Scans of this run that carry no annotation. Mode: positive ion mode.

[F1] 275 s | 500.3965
363.3288  5%
440.3067  100%

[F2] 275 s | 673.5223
184.0722  30%
195.0356  6%
529.3922  3%
638.4892  2%
655.5045  5%
673.5235  100%

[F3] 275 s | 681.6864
343.3570  4%
344.3493  100%
664.4914  4%
681.6885  35%

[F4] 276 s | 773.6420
184.0739  17%
376.2902  13%
436.3109  100%
533.3160  7%
572.4046  5%
597.3463  6%
601.3787  5%
667.4178  9%
685.4240  36%
755.5089  9%
771.0798  5%
773.6462  64%

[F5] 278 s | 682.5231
227.1281  5%
229.1456  2%
263.2366  1%
277.2171  3%
337.2746  14%
339.2898  1%
351.2530  11%
383.2409  2%
435.3482  4%
491.3738  10%
493.3860  2%
507.3702  3%
515.4124  8%
517.3882  2%
531.4012  3%
547.4029  4%
603.4911  1%
613.4848  21%
629.4749  2%
631.4932  13%
647.4875  5%
682.5260  100%

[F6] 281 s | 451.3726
59.0642  5%
59.0784  2%
167.0706  2%
195.0379  5%
197.1389  2%
217.0196  2%
257.1872  3%
303.2077  1%
389.3454  2%
390.9701  10%
391.0014  2%
391.0739  2%
391.2292  2%
391.3661  9%
408.9831  3%
409.1830  3%
409.3620  4%
410.3801  2%
415.3795  2%
433.3603  14%
433.3933  2%
451.3728  100%

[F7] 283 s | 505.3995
59.0639  31%
116.9658  1%
221.1526  2%
277.1841  2%
375.2875  2%
399.3675  2%
417.3708  3%
445.0102  1%
445.3622  12%
447.3686  2%
449.2677  3%
487.3604  3%
503.7943  1%
505.4007  100%

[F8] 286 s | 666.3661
509.1856  10%
565.2493  7%
621.3105  95%
666.3688  100%

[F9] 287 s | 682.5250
454.1269  4%
509.1849  10%
510.1893  22%
565.2491  5%
566.2514  20%
621.3102  10%
622.3147  100%

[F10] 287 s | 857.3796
195.0357  21%
237.0831  100%
479.1956  7%
857.3904  54%

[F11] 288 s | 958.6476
195.0351  2%
293.2120  2%
335.1685  1%
338.3412  4%
509.1821  3%
565.2520  2%
565.2997  1%
621.3110  31%
623.6089  1%
870.5144  2%
923.6345  2%
937.6091  2%
940.6392  6%
940.7324  3%
958.6497  100%

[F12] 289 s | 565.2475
195.0366  28%
268.9507  4%
310.9979  6%
329.0085  14%
371.0554  100%
509.1844  6%
565.2456  10%

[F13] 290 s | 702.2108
207.0361  8%
223.0623  12%
266.9950  9%
267.0222  4%
281.0508  16%
297.0850  16%
315.0937  6%
315.1212  3%
341.0168  36%
341.0575  5%
355.0676  65%
371.1035  59%
429.0904  44%
445.1207  43%
503.1107  5%
519.1275  4%
519.1677  6%
667.1741  19%
702.2114  100%

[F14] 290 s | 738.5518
118.1387  2%
195.0381  2%
275.2051  7%
293.2025  4%
293.2203  9%
313.2702  4%
379.2866  4%
411.3014  6%
411.3163  4%
467.2969  6%
521.3520  15%
549.4189  10%
577.4415  5%
589.4708  3%
597.4894  7%
703.4977  6%
703.5130  10%
703.5400  6%
720.5592  4%
721.4455  8%
721.5213  12%
738.5475  100%

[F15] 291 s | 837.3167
217.0175  19%
448.9947  9%
643.0153  19%
643.2911  65%
643.4252  6%
819.0271  13%
819.5671  6%
819.5994  3%
837.3260  100%

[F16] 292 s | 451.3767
57.0778  9%
59.0640  19%
71.0885  8%
116.9663  6%
119.0880  7%
165.0943  11%
177.0990  6%
195.0364  16%
205.1211  18%
237.1515  8%
247.1708  20%
265.1871  15%
279.1913  7%
293.2140  8%
304.8601  6%
373.3108  20%
390.9742  41%
391.1339  7%
391.3536  18%
415.3517  6%
433.3562  17%
451.3745  100%

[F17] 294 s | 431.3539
116.9675  17%
134.9765  3%
195.0354  58%
237.0830  79%
431.3507  100%

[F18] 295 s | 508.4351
59.0622  1%
116.9700  2%
195.0295  3%
196.0412  7%
314.2871  1%
432.3533  13%
467.4195  5%
506.7978  2%
508.4309  100%

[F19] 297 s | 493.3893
69.0729  3%
95.0920  2%
117.0621  4%
175.0735  5%
363.3246  5%
381.3322  18%
389.3388  14%
451.3448  15%
493.3922  100%

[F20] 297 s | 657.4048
59.0668  4%
116.9703  13%
195.0361  100%
463.3518  23%
467.3725  10%
523.2118  4%
616.1774  55%
657.3978  24%

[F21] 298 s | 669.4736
195.0355  1%
313.2928  2%
335.2119  1%
542.4368  1%
581.3813  16%
598.3825  8%
634.5121  3%
651.4556  7%
669.4691  100%

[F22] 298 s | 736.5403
497.3035  1%
603.4587  3%
673.5142  2%
676.4709  4%
690.5531  6%
693.4623  1%
718.5265  3%
736.5368  100%

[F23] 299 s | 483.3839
57.0750  2%
121.1044  1%
123.1191  4%
149.0920  1%
173.1295  2%
177.1628  6%
349.1705  4%
406.3752  13%
430.3449  1%
442.3328  6%
466.3862  6%
466.4148  7%
483.3833  100%

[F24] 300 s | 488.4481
313.2730  5%
376.2083  20%
428.3599  62%
432.2799  30%
447.2736  46%
470.3651  74%
470.3859  74%
471.3212  12%
488.4448  100%

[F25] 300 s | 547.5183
210.1870  44%
227.2104  12%
227.2202  6%
227.2344  4%
267.2137  5%
353.2164  7%
427.3582  22%
465.3699  6%
487.3352  2%
530.4778  4%
530.5027  21%
547.5185  100%

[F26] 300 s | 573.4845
81.0726  2%
95.0903  2%
116.9669  1%
133.1021  2%
195.0379  21%
366.3479  2%
443.3625  23%
532.3524  1%
555.4202  10%
573.4854  100%

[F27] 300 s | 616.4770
111.0454  10%
129.0549  19%
183.0991  4%
201.1122  8%
255.1985  13%
273.2088  2%
311.1569  3%
327.2532  45%
329.1627  2%
345.2621  7%
422.3265  3%
455.2997  9%
473.3078  2%
480.3740  9%
481.3722  7%
498.1489  3%
547.4606  3%
557.1647  16%
565.3430  2%
565.4839  2%
599.4499  48%
616.4740  100%

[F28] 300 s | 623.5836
59.0611  4%
151.1132  4%
173.1295  5%
177.1300  5%
293.2117  23%
313.2774  9%
337.2755  18%
349.2422  7%
367.2191  5%
367.2473  17%
383.2857  5%
467.3729  11%
545.2794  6%
563.3240  8%
563.3501  6%
563.3848  7%
603.5770  6%
605.4816  100%
606.5002  9%
623.5888  38%

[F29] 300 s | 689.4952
195.0364  5%
195.0530  2%
407.2402  4%
433.2762  3%
433.2928  4%
493.3325  1%
573.4399  4%
601.4092  8%
601.4528  2%
671.4307  1%
671.4836  20%
689.4924  100%

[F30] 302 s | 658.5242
116.9676  8%
195.0356  100%
196.0387  24%
227.1273  7%
313.2737  12%
351.2562  9%
411.3466  6%
467.3766  12%
491.4101  8%
523.4008  9%
589.4842  17%
607.4924  4%
658.5225  60%

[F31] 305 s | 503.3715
97.0999  1%
131.0848  1%
137.0623  11%
163.1427  2%
195.0322  5%
289.2863  5%
307.2970  1%
425.3406  4%
443.3470  10%
467.3572  5%
503.3700  100%

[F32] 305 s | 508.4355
177.1101  1%
445.3727  4%
463.3836  8%
508.4346  100%

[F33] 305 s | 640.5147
195.0336  7%
275.2000  7%
293.2097  27%
293.2246  8%
311.2570  12%
313.2726  24%
335.2587  8%
337.2744  19%
367.2455  19%
428.3862  6%
429.3663  5%
446.3672  21%
477.3608  14%
491.3737  20%
505.3844  27%
571.4689  11%
587.4743  7%
589.4831  51%
605.4767  100%
623.3510  4%
623.4995  8%
640.5115  87%

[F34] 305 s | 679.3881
217.0182  52%
467.3344  5%
485.3609  100%
507.3683  26%
519.3653  15%
567.3934  10%
679.3821  51%

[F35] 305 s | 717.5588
184.0728  25%
272.9731  1%
277.2184  2%
468.3947  2%
545.3766  2%
699.5010  12%
717.5530  100%

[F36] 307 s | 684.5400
161.1326  1%
227.1270  7%
229.1444  2%
265.2513  1%
277.2169  3%
339.2895  17%
351.2533  14%
367.2518  1%
437.3611  6%
493.3896  10%
507.4033  1%
509.3790  2%
517.4269  9%
533.4227  2%
535.3939  1%
549.4164  4%
549.4447  1%
597.4874  1%
615.4987  25%
633.5077  10%
666.5347  1%
684.5402  100%

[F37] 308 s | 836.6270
227.1279  3%
277.2191  1%
293.2109  6%
491.3736  3%
493.3915  1%
505.3533  2%
507.3710  3%
509.3848  6%
519.3315  2%
521.3492  2%
537.3426  11%
597.4886  1%
613.4849  2%
631.4960  9%
701.4991  2%
767.5854  2%
783.5739  6%
785.5979  3%
801.5867  22%
818.6110  3%
819.5965  4%
836.6205  100%

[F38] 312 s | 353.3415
57.0756  7%
69.0733  27%
84.0849  5%
127.0824  6%
146.8742  18%
146.8906  21%
148.8885  26%
195.0318  7%
232.9852  100%
250.9949  16%
285.2831  13%
292.9961  6%
293.0088  49%
293.2106  8%
353.3426  67%

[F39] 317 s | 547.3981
147.0973  8%
165.0963  9%
175.0727  15%
203.1078  16%
210.1855  24%
231.1384  14%
232.9817  4%
376.2592  13%
427.0125  85%
427.3553  68%
445.3670  44%
487.3755  71%
530.4903  26%
547.3936  100%

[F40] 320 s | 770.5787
184.0728  5%
285.2366  3%
293.2105  3%
313.2668  3%
337.2774  2%
425.3223  4%
425.3332  4%
463.3105  3%
490.3605  3%
507.3250  4%
507.3398  4%
547.4814  11%
575.5053  26%
587.4517  2%
589.4980  2%
605.4828  2%
717.5372  7%
719.5529  4%
735.5170  2%
752.5665  8%
753.5377  4%
770.5818  100%

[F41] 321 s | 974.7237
277.2171  2%
293.2155  3%
611.4677  4%
627.4682  3%
629.4827  6%
643.4508  2%
645.4764  6%
659.4509  4%
799.5818  2%
821.5944  2%
839.6086  2%
903.6271  2%
903.6627  2%
905.6932  7%
916.6258  2%
921.6866  10%
939.6512  2%
939.7023  6%
956.6948  3%
957.7184  2%
971.5936  2%
974.7125  100%

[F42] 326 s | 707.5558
59.0640  11%
125.0023  1%
184.0741  12%
184.0909  2%
185.0745  2%
186.0740  1%
277.2181  1%
337.1723  1%
397.3000  1%
437.3416  1%
500.5030  1%
524.5209  1%
605.5076  1%
648.4896  6%
653.5165  1%
689.4741  2%
689.5049  4%
707.5518  100%

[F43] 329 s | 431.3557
116.9682  10%
149.0962  13%
150.0990  10%
163.1112  21%
164.1150  21%
165.0905  100%
165.1152  10%
166.0943  100%
167.0718  18%
167.0966  40%
177.0907  14%
178.0942  15%
191.1057  14%
192.1094  16%
195.0361  31%
205.1208  13%
206.1260  16%
207.1276  9%
220.1408  11%
237.0828  44%
403.3486  18%
413.3662  20%

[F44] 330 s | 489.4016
59.0589  2%
59.0655  4%
81.0747  3%
149.0975  4%
159.1242  3%
165.0885  3%
177.0922  6%
181.0454  3%
359.2915  8%
363.2435  3%
429.3744  19%
447.3617  16%
489.4020  100%

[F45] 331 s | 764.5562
277.2150  3%
293.2115  7%
433.2954  3%
435.3097  7%
437.3269  6%
449.2893  4%
465.2822  7%
575.5027  61%
579.5327  10%
597.4904  6%
613.4835  8%
631.4962  11%
646.4653  3%
711.5220  5%
713.5352  9%
729.5273  9%
746.5555  6%
747.5218  8%
764.5652  100%

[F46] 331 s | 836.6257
491.3732  8%
505.3551  6%
613.4839  5%
651.5353  67%
661.4689  7%
785.5903  5%
801.5873  6%
818.5988  4%
836.6227  100%

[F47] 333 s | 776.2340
73.0530  4%
184.0732  4%
223.0647  5%
266.9978  2%
281.0524  13%
281.0743  2%
297.0838  5%
341.0190  19%
355.0684  40%
371.0994  37%
389.1112  3%
415.0356  6%
429.0931  20%
445.1199  21%
503.1102  15%
519.1370  8%
741.1953  15%
741.2070  5%
776.2341  100%

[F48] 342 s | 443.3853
165.0936  38%
219.1537  11%
338.9971  7%
401.3418  23%
425.3494  47%
443.3892  100%

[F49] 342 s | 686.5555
195.0380  2%
213.1354  3%
227.1273  7%
227.1481  3%
277.2158  7%
339.3141  2%
341.3058  19%
351.2527  9%
351.2691  5%
367.2703  3%
373.2771  3%
431.0868  2%
439.3772  4%
495.4037  14%
511.3949  4%
519.4433  7%
545.4484  8%
551.4277  8%
617.5211  32%
635.5253  3%
651.5204  3%
686.5547  100%

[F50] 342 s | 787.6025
601.5201  12%
602.5243  100%

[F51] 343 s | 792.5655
184.0721  19%
265.2570  13%
293.2104  24%
337.2746  17%
339.2896  100%
341.3059  17%
463.3438  23%
465.3521  19%
493.3220  36%
519.3314  11%
599.5010  14%
602.5273  27%
603.5288  13%
613.4824  21%
631.4974  38%
649.5318  21%
723.5657  27%
739.5153  13%
741.5501  14%
757.5513  64%
774.5921  15%
775.5658  49%

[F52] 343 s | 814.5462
184.0735  17%
625.5210  18%
629.5404  8%
756.5546  100%
796.5803  9%

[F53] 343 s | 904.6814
627.5359  100%
886.6631  9%
887.5690  14%

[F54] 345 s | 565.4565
59.0632  8%
116.9684  13%
184.8550  6%
195.0352  37%
268.9485  8%
310.9929  4%
329.0055  22%
371.0566  100%
429.3755  5%
489.3900  19%
565.4551  26%

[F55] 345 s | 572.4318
163.1120  4%
165.0893  12%
191.1115  2%
252.9814  2%
358.2045  2%
414.3378  3%
429.3721  45%
447.3820  15%
526.4147  5%
526.4516  2%
554.4153  12%
572.4329  100%

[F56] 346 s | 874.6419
184.0723  1%
277.2178  4%
293.2119  3%
547.3945  6%
559.3749  2%
563.3943  9%
575.3555  10%
577.3752  5%
597.4962  2%
613.4873  12%
631.4928  8%
631.5240  3%
805.6057  2%
814.5620  2%
823.5983  3%
828.6299  1%
839.6049  7%
854.5674  2%
856.6154  1%
856.6417  5%
857.6104  27%
874.6379  100%

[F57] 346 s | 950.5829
184.0723  13%
756.5560  100%
950.5868  29%

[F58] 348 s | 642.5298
239.2365  6%
259.2130  4%
261.2220  14%
277.2187  7%
313.2755  58%
335.2610  19%
351.2578  15%
467.3738  100%
507.4059  89%
573.4893  38%
589.4850  15%
589.5132  4%
591.5015  56%
607.4943  10%
624.5233  7%
642.5297  43%

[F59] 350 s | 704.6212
125.0002  8%
184.0738  100%
184.8555  5%
185.0759  39%
686.5678  10%
702.3500  7%

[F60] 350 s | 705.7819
125.0004  6%
184.0739  100%
185.0763  56%
186.0780  29%
687.5728  9%
703.3447  7%

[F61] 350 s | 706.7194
184.0736  100%
185.0765  48%
186.0778  38%
187.0808  6%

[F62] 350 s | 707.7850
125.0010  4%
184.0737  100%
185.0765  53%
186.0777  64%
187.0807  18%

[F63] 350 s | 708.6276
124.9983  9%
147.1144  7%
173.1350  5%
184.0723  100%
185.0769  36%
185.0924  6%
186.0775  61%
187.0775  21%
188.0932  7%
221.1557  4%
263.2381  8%
277.2190  7%
339.3012  5%
379.2854  43%
393.2639  12%
603.4505  24%
613.4863  28%
649.4899  19%
657.5102  42%
673.4857  5%
673.5070  22%
690.5276  8%

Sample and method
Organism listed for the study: Homo sapiens/Rattus norvegicus
Method: QTOF positive mode
Title: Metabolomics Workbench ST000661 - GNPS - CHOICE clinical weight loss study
